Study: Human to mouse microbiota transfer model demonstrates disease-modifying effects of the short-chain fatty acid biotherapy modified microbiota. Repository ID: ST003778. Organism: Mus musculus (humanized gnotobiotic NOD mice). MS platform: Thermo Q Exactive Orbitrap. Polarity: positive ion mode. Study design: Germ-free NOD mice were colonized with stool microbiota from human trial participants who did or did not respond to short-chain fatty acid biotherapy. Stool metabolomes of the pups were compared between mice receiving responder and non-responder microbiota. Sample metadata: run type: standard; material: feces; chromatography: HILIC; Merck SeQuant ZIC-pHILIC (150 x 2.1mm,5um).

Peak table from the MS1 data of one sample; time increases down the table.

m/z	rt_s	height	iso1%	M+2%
227.1994	223	3.6e5	-	-
219.1958	223	2.5e5	-	-
205.1439	223	2.3e5	-	-
333.1732	223	2.0e5	-	-
330.2280	223	1.7e5	-	-
309.2065	223	1.7e5	-	-
199.1698	224	4.8e5	-	-
268.2272	224	3.9e5	-	-
289.2167	224	3.5e5	-	-
301.1274	224	2.8e5	-	-
263.0566	224	2.7e5	-	-
327.0085	224	2.3e5	-	-
284.2225	224	2.2e5	-	-
135.0809	224	2.2e5	-	-
271.2058	224	2.1e5	-	-
211.2062	224	1.8e5	-	-
201.1966	224	1.5e5	-	-
259.1911	225	4.7e5	-	-
157.1227	225	3.3e5	-	-
101.0598	225	3.3e5	-	-
269.2109	225	3.1e5	-	-
269.1752	225	2.7e5	-	-
85.1015	225	2.6e5	-	-
302.1396	225	2.3e5	-	-
340.2164	225	2.1e5	-	-
272.2586	225	2.1e5	-	-
330.1912	225	2.0e5	-	-
312.2537	225	1.7e5	-	-
255.1958	225	1.7e5	-	-
311.1845	225	1.6e5	-	-
247.1545	225	1.5e5	-	-
107.0857	226	5.6e5	-	-
208.2064	226	5.4e5	-	-
279.1445	226	3.9e5	-	-
171.1384	226	3.5e5	-	-
191.1282	226	2.9e5	-	-
201.1644	226	2.9e5	-	-
299.2011	226	2.4e5	-	-
267.1958	226	2.2e5	-	-
270.2070	226	2.1e5	-	-
